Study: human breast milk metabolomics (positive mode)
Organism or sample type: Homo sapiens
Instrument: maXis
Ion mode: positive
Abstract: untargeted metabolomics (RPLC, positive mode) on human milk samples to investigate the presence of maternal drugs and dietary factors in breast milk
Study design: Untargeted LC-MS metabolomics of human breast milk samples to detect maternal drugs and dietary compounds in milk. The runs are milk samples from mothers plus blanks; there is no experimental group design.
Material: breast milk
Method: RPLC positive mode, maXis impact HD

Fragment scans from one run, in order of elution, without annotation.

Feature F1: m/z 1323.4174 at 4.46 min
(110.076 m/z, 456)
(169.135 m/z, 961)
(197.130 m/z, 845)
(325.186 m/z, 739)
(366.136 m/z, 536)
(396.226 m/z, 847)
(424.256 m/z, 1000)
(495.291 m/z, 674)
(509.306 m/z, 583)
(608.378 m/z, 523)
(721.457 m/z, 485)
(862.488 m/z, 552)
(1061.607 m/z, 575)
(1323.411 m/z, 899)

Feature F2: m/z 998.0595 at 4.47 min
(136.077 m/z, 825)
(169.135 m/z, 1000)
(183.151 m/z, 523)
(197.132 m/z, 911)
(280.166 m/z, 825)
(298.178 m/z, 498)
(325.191 m/z, 482)
(424.263 m/z, 586)
(426.237 m/z, 637)
(495.289 m/z, 606)
(608.374 m/z, 581)
(660.888 m/z, 571)
(729.399 m/z, 548)
(834.543 m/z, 597)

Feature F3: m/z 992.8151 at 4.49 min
(101.070 m/z, 638)
(169.133 m/z, 892)
(183.152 m/z, 900)
(197.130 m/z, 727)
(205.118 m/z, 1000)
(230.113 m/z, 738)
(280.165 m/z, 638)
(298.176 m/z, 924)
(365.205 m/z, 838)
(470.270 m/z, 622)
(572.330 m/z, 657)
(603.347 m/z, 648)
(608.375 m/z, 884)
(721.460 m/z, 586)

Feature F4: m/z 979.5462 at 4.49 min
(101.073 m/z, 285)
(141.102 m/z, 376)
(169.097 m/z, 543)
(197.130 m/z, 320)
(205.098 m/z, 386)
(226.121 m/z, 1000)
(268.165 m/z, 882)
(282.188 m/z, 299)
(367.238 m/z, 447)
(422.236 m/z, 360)
(480.311 m/z, 303)
(572.831 m/z, 287)
(770.418 m/z, 341)
(883.500 m/z, 327)

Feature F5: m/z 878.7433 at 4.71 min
(110.071 m/z, 370)
(120.083 m/z, 275)
(129.100 m/z, 292)
(136.073 m/z, 292)
(155.118 m/z, 470)
(169.135 m/z, 425)
(183.150 m/z, 379)
(197.129 m/z, 318)
(203.121 m/z, 1000)
(211.149 m/z, 328)
(217.136 m/z, 314)
(226.118 m/z, 506)
(328.168 m/z, 249)
(836.515 m/z, 251)

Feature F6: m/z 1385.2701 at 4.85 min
(138.056 m/z, 250)
(183.149 m/z, 158)
(198.126 m/z, 161)
(204.086 m/z, 159)
(226.119 m/z, 503)
(227.124 m/z, 164)
(323.171 m/z, 188)
(345.177 m/z, 1000)
(346.178 m/z, 390)
(408.257 m/z, 127)
(436.255 m/z, 193)
(555.312 m/z, 123)
(626.374 m/z, 120)
(782.424 m/z, 140)

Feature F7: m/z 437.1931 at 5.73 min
(149.016 m/z, 114)
(158.942 m/z, 116)
(180.026 m/z, 146)
(184.062 m/z, 112)
(187.974 m/z, 109)
(193.083 m/z, 116)
(206.898 m/z, 112)
(244.919 m/z, 114)
(274.974 m/z, 197)
(281.213 m/z, 118)
(310.930 m/z, 155)
(323.094 m/z, 114)
(351.196 m/z, 122)
(437.193 m/z, 1000)

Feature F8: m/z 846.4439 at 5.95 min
(119.086 m/z, 1000)
(120.089 m/z, 83)
(129.055 m/z, 61)
(135.081 m/z, 429)
(136.085 m/z, 43)
(147.068 m/z, 49)
(281.139 m/z, 250)
(282.142 m/z, 54)
(415.212 m/z, 599)
(416.215 m/z, 145)
(437.194 m/z, 438)

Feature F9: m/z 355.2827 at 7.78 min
(81.069 m/z, 113)
(81.083 m/z, 112)
(94.077 m/z, 94)
(111.041 m/z, 114)
(111.119 m/z, 90)
(119.087 m/z, 117)
(121.098 m/z, 136)
(147.117 m/z, 102)
(162.136 m/z, 110)
(231.148 m/z, 106)
(258.971 m/z, 93)
(263.244 m/z, 143)
(339.237 m/z, 112)
(355.279 m/z, 1000)

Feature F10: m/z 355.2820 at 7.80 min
(91.063 m/z, 210)
(93.071 m/z, 170)
(100.064 m/z, 113)
(134.980 m/z, 115)
(148.087 m/z, 240)
(149.131 m/z, 125)
(189.118 m/z, 140)
(218.940 m/z, 121)
(227.145 m/z, 121)
(230.141 m/z, 287)
(303.267 m/z, 127)
(315.221 m/z, 119)
(322.283 m/z, 136)
(355.280 m/z, 1000)

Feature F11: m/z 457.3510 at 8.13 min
(135.119 m/z, 24)
(172.099 m/z, 22)
(184.076 m/z, 25)
(199.997 m/z, 25)
(202.052 m/z, 22)
(211.027 m/z, 22)
(223.095 m/z, 22)
(242.285 m/z, 25)
(261.231 m/z, 35)
(263.138 m/z, 29)
(283.264 m/z, 23)
(327.231 m/z, 24)
(412.669 m/z, 22)
(457.350 m/z, 1000)

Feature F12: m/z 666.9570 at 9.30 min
(87.047 m/z, 609)
(89.050 m/z, 503)
(137.110 m/z, 477)
(148.116 m/z, 457)
(226.952 m/z, 530)
(251.261 m/z, 457)
(261.143 m/z, 430)
(264.184 m/z, 490)
(365.116 m/z, 1000)
(417.247 m/z, 682)
(447.311 m/z, 444)
(475.297 m/z, 437)
(646.441 m/z, 901)
(647.443 m/z, 569)

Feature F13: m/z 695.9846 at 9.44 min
(82.946 m/z, 495)
(87.046 m/z, 1000)
(145.092 m/z, 384)
(158.968 m/z, 344)
(184.888 m/z, 500)
(200.135 m/z, 364)
(203.131 m/z, 530)
(219.161 m/z, 359)
(226.948 m/z, 344)
(233.177 m/z, 419)
(261.172 m/z, 601)
(284.815 m/z, 414)
(341.191 m/z, 389)
(675.457 m/z, 434)

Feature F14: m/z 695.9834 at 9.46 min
(87.046 m/z, 1000)
(145.090 m/z, 449)
(157.124 m/z, 333)
(184.899 m/z, 653)
(203.131 m/z, 733)
(233.177 m/z, 338)
(240.969 m/z, 320)
(261.170 m/z, 524)
(284.813 m/z, 316)
(341.205 m/z, 582)
(417.255 m/z, 320)
(475.301 m/z, 307)
(515.331 m/z, 324)
(675.459 m/z, 342)

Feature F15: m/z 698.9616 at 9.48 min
(87.045 m/z, 224)
(107.972 m/z, 195)
(145.090 m/z, 150)
(145.916 m/z, 140)
(184.893 m/z, 214)
(200.124 m/z, 150)
(229.152 m/z, 130)
(261.176 m/z, 140)
(264.937 m/z, 136)
(344.219 m/z, 144)
(365.113 m/z, 379)
(372.174 m/z, 152)
(617.411 m/z, 150)
(698.965 m/z, 1000)

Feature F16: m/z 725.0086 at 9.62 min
(87.047 m/z, 1000)
(159.139 m/z, 314)
(175.137 m/z, 515)
(181.091 m/z, 297)
(203.131 m/z, 766)
(204.135 m/z, 665)
(226.956 m/z, 569)
(261.174 m/z, 770)
(291.224 m/z, 473)
(417.254 m/z, 301)
(475.303 m/z, 381)
(591.375 m/z, 360)
(704.990 m/z, 720)
(705.977 m/z, 410)

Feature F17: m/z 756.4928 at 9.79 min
(87.046 m/z, 347)
(107.967 m/z, 116)
(203.131 m/z, 103)
(204.134 m/z, 82)
(226.946 m/z, 120)
(319.221 m/z, 112)
(430.288 m/z, 85)
(450.770 m/z, 92)
(475.292 m/z, 135)
(516.312 m/z, 89)
(707.463 m/z, 87)
(733.491 m/z, 117)
(734.005 m/z, 131)
(756.492 m/z, 1000)

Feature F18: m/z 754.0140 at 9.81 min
(87.044 m/z, 871)
(88.049 m/z, 588)
(89.058 m/z, 397)
(117.088 m/z, 574)
(203.128 m/z, 1000)
(243.943 m/z, 684)
(254.099 m/z, 474)
(284.814 m/z, 550)
(290.299 m/z, 411)
(315.186 m/z, 431)
(359.205 m/z, 732)
(475.283 m/z, 378)
(533.328 m/z, 392)
(754.009 m/z, 689)

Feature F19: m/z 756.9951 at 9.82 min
(85.103 m/z, 247)
(87.046 m/z, 354)
(171.795 m/z, 181)
(184.073 m/z, 431)
(184.097 m/z, 230)
(203.126 m/z, 337)
(255.154 m/z, 245)
(365.104 m/z, 255)
(417.251 m/z, 212)
(423.251 m/z, 173)
(475.293 m/z, 245)
(712.533 m/z, 176)
(733.471 m/z, 214)
(756.991 m/z, 1000)

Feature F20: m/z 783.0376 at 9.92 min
(87.044 m/z, 632)
(118.092 m/z, 265)
(145.087 m/z, 434)
(157.127 m/z, 283)
(170.838 m/z, 279)
(200.118 m/z, 908)
(203.129 m/z, 1000)
(217.183 m/z, 312)
(226.953 m/z, 309)
(260.932 m/z, 283)
(318.948 m/z, 302)
(341.186 m/z, 416)
(365.105 m/z, 265)
(762.510 m/z, 606)

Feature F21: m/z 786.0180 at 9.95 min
(87.043 m/z, 124)
(184.073 m/z, 147)
(185.116 m/z, 84)
(203.128 m/z, 93)
(261.174 m/z, 120)
(343.285 m/z, 82)
(413.285 m/z, 95)
(417.248 m/z, 140)
(430.277 m/z, 90)
(689.438 m/z, 92)
(707.467 m/z, 82)
(762.507 m/z, 112)
(763.014 m/z, 118)
(786.022 m/z, 1000)

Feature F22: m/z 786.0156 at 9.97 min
(87.046 m/z, 170)
(88.049 m/z, 90)
(184.070 m/z, 198)
(203.130 m/z, 166)
(319.216 m/z, 117)
(359.212 m/z, 93)
(591.374 m/z, 110)
(649.421 m/z, 122)
(762.504 m/z, 105)
(763.010 m/z, 138)
(765.498 m/z, 96)
(782.862 m/z, 98)
(783.501 m/z, 130)
(786.015 m/z, 1000)

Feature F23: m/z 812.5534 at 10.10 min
(87.046 m/z, 1000)
(88.046 m/z, 199)
(98.073 m/z, 212)
(117.091 m/z, 354)
(175.131 m/z, 275)
(200.119 m/z, 385)
(203.127 m/z, 597)
(204.130 m/z, 268)
(226.950 m/z, 217)
(261.169 m/z, 224)
(341.191 m/z, 281)
(475.288 m/z, 227)
(591.375 m/z, 365)
(762.985 m/z, 301)

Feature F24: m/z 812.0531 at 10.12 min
(87.044 m/z, 1000)
(203.127 m/z, 526)
(216.922 m/z, 293)
(226.949 m/z, 155)
(233.171 m/z, 335)
(313.201 m/z, 171)
(335.141 m/z, 185)
(357.184 m/z, 163)
(417.247 m/z, 233)
(420.764 m/z, 163)
(475.285 m/z, 175)
(476.290 m/z, 191)
(533.332 m/z, 255)
(792.038 m/z, 171)

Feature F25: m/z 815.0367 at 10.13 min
(87.045 m/z, 188)
(100.090 m/z, 95)
(145.090 m/z, 136)
(157.106 m/z, 91)
(157.126 m/z, 134)
(185.077 m/z, 92)
(203.127 m/z, 262)
(258.168 m/z, 95)
(476.312 m/z, 109)
(533.325 m/z, 90)
(649.412 m/z, 93)
(707.458 m/z, 127)
(792.043 m/z, 93)
(815.036 m/z, 1000)

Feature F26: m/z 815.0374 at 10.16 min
(87.046 m/z, 167)
(133.089 m/z, 187)
(158.132 m/z, 179)
(165.012 m/z, 170)
(203.131 m/z, 270)
(261.170 m/z, 268)
(319.209 m/z, 184)
(341.204 m/z, 213)
(507.765 m/z, 201)
(561.407 m/z, 189)
(591.376 m/z, 191)
(648.451 m/z, 170)
(649.407 m/z, 213)
(815.035 m/z, 1000)

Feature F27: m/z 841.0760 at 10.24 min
(87.044 m/z, 1000)
(157.122 m/z, 187)
(161.024 m/z, 207)
(163.099 m/z, 187)
(175.133 m/z, 353)
(200.122 m/z, 444)
(203.130 m/z, 722)
(229.142 m/z, 339)
(233.175 m/z, 317)
(261.167 m/z, 237)
(365.049 m/z, 209)
(475.287 m/z, 339)
(707.458 m/z, 215)
(721.442 m/z, 187)

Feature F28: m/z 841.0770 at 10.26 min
(87.044 m/z, 387)
(117.090 m/z, 596)
(145.088 m/z, 350)
(200.121 m/z, 438)
(203.130 m/z, 1000)
(226.956 m/z, 357)
(229.141 m/z, 323)
(258.165 m/z, 576)
(261.169 m/z, 535)
(341.196 m/z, 465)
(475.291 m/z, 525)
(649.409 m/z, 320)
(707.451 m/z, 320)
(765.501 m/z, 323)

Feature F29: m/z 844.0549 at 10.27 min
(87.043 m/z, 131)
(200.123 m/z, 184)
(203.126 m/z, 105)
(255.168 m/z, 125)
(417.267 m/z, 79)
(458.286 m/z, 97)
(475.283 m/z, 75)
(476.291 m/z, 114)
(487.318 m/z, 115)
(707.447 m/z, 86)
(765.500 m/z, 149)
(820.541 m/z, 126)
(821.078 m/z, 102)
(844.057 m/z, 1000)

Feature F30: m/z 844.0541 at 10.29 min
(87.043 m/z, 208)
(101.096 m/z, 102)
(123.985 m/z, 96)
(157.056 m/z, 95)
(157.125 m/z, 94)
(200.122 m/z, 213)
(204.129 m/z, 120)
(226.952 m/z, 116)
(417.238 m/z, 98)
(472.342 m/z, 104)
(475.288 m/z, 117)
(823.528 m/z, 157)
(842.066 m/z, 137)
(844.056 m/z, 1000)

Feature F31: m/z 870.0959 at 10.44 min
(87.045 m/z, 1000)
(117.091 m/z, 423)
(157.120 m/z, 262)
(158.964 m/z, 307)
(200.125 m/z, 335)
(203.131 m/z, 559)
(226.957 m/z, 360)
(261.169 m/z, 290)
(298.969 m/z, 247)
(341.188 m/z, 312)
(365.106 m/z, 227)
(417.245 m/z, 290)
(591.365 m/z, 224)
(765.492 m/z, 244)

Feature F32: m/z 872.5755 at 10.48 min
(87.043 m/z, 164)
(115.077 m/z, 118)
(200.120 m/z, 201)
(218.926 m/z, 106)
(226.948 m/z, 201)
(261.168 m/z, 224)
(298.976 m/z, 122)
(341.193 m/z, 164)
(417.244 m/z, 204)
(475.277 m/z, 157)
(476.296 m/z, 106)
(591.368 m/z, 121)
(765.519 m/z, 128)
(872.577 m/z, 1000)

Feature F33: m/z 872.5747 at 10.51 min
(87.045 m/z, 287)
(102.100 m/z, 177)
(157.123 m/z, 209)
(175.132 m/z, 162)
(203.126 m/z, 324)
(226.950 m/z, 257)
(273.197 m/z, 177)
(301.231 m/z, 165)
(323.158 m/z, 170)
(371.029 m/z, 177)
(408.962 m/z, 172)
(417.281 m/z, 162)
(765.495 m/z, 209)
(872.574 m/z, 1000)

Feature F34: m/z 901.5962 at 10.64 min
(87.048 m/z, 269)
(99.090 m/z, 122)
(117.089 m/z, 163)
(157.121 m/z, 117)
(158.132 m/z, 106)
(203.128 m/z, 520)
(226.957 m/z, 157)
(229.145 m/z, 106)
(341.196 m/z, 122)
(359.209 m/z, 140)
(591.377 m/z, 142)
(825.565 m/z, 109)
(879.077 m/z, 150)
(901.591 m/z, 1000)

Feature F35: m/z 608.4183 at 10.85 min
(116.108 m/z, 63)
(148.981 m/z, 59)
(162.995 m/z, 57)
(184.892 m/z, 59)
(242.944 m/z, 64)
(304.951 m/z, 55)
(305.170 m/z, 58)
(314.935 m/z, 61)
(317.197 m/z, 54)
(339.043 m/z, 89)
(412.321 m/z, 53)
(605.402 m/z, 56)
(606.865 m/z, 57)
(608.420 m/z, 1000)

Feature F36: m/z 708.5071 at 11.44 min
(291.232 m/z, 156)
(439.205 m/z, 161)
(440.210 m/z, 105)
(495.266 m/z, 586)
(496.263 m/z, 199)
(551.333 m/z, 1000)
(552.333 m/z, 412)
(607.391 m/z, 690)
(608.397 m/z, 392)
(609.397 m/z, 120)
(663.454 m/z, 501)
(664.460 m/z, 325)
(665.451 m/z, 94)
(706.464 m/z, 98)

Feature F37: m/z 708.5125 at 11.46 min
(147.083 m/z, 80)
(439.204 m/z, 124)
(495.267 m/z, 717)
(496.273 m/z, 260)
(551.330 m/z, 1000)
(552.335 m/z, 315)
(553.338 m/z, 210)
(607.391 m/z, 820)
(608.395 m/z, 471)
(609.400 m/z, 126)
(657.186 m/z, 90)
(663.456 m/z, 611)
(664.459 m/z, 267)
(665.457 m/z, 98)

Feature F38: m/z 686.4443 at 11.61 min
(107.970 m/z, 220)
(148.980 m/z, 255)
(203.129 m/z, 233)
(216.921 m/z, 393)
(226.955 m/z, 393)
(243.936 m/z, 210)
(351.151 m/z, 191)
(423.778 m/z, 191)
(554.368 m/z, 196)
(636.076 m/z, 220)
(641.471 m/z, 244)
(663.134 m/z, 215)
(684.458 m/z, 236)
(686.440 m/z, 1000)

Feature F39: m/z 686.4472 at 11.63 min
(169.091 m/z, 179)
(203.127 m/z, 456)
(205.106 m/z, 179)
(216.920 m/z, 231)
(226.956 m/z, 222)
(238.906 m/z, 190)
(423.256 m/z, 253)
(464.933 m/z, 203)
(501.318 m/z, 200)
(591.396 m/z, 220)
(626.393 m/z, 181)
(647.403 m/z, 253)
(683.434 m/z, 242)
(686.441 m/z, 1000)

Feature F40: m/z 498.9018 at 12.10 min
(87.042 m/z, 176)
(90.978 m/z, 313)
(123.042 m/z, 137)
(148.982 m/z, 129)
(149.023 m/z, 139)
(158.965 m/z, 420)
(199.026 m/z, 131)
(209.080 m/z, 122)
(221.002 m/z, 148)
(226.955 m/z, 1000)
(249.111 m/z, 139)
(361.163 m/z, 133)
(365.106 m/z, 263)
(441.173 m/z, 152)

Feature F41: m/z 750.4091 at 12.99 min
(226.955 m/z, 42)
(693.358 m/z, 76)
(709.381 m/z, 1000)
(710.384 m/z, 497)
(711.380 m/z, 553)
(712.384 m/z, 208)
(713.384 m/z, 45)

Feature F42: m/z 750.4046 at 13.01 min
(90.987 m/z, 67)
(226.952 m/z, 129)
(243.941 m/z, 105)
(255.047 m/z, 64)
(291.226 m/z, 99)
(395.238 m/z, 62)
(446.125 m/z, 66)
(631.251 m/z, 61)
(709.379 m/z, 921)
(710.381 m/z, 666)
(711.377 m/z, 1000)
(712.384 m/z, 314)
(747.490 m/z, 89)
(750.403 m/z, 74)

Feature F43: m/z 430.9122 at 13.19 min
(62.971 m/z, 122)
(90.976 m/z, 342)
(158.964 m/z, 1000)
(162.998 m/z, 158)
(178.031 m/z, 118)
(185.001 m/z, 113)
(186.112 m/z, 122)
(203.050 m/z, 113)
(226.951 m/z, 396)
(297.140 m/z, 115)
(365.106 m/z, 596)
(414.192 m/z, 120)
(429.282 m/z, 234)
(429.313 m/z, 177)

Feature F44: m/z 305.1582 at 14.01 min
(48.040 m/z, 83)
(91.055 m/z, 159)
(123.963 m/z, 77)
(142.940 m/z, 75)
(163.072 m/z, 88)
(163.110 m/z, 88)
(189.104 m/z, 75)
(200.929 m/z, 76)
(205.081 m/z, 75)
(206.093 m/z, 85)
(235.178 m/z, 80)
(246.140 m/z, 75)
(288.200 m/z, 89)
(305.159 m/z, 1000)
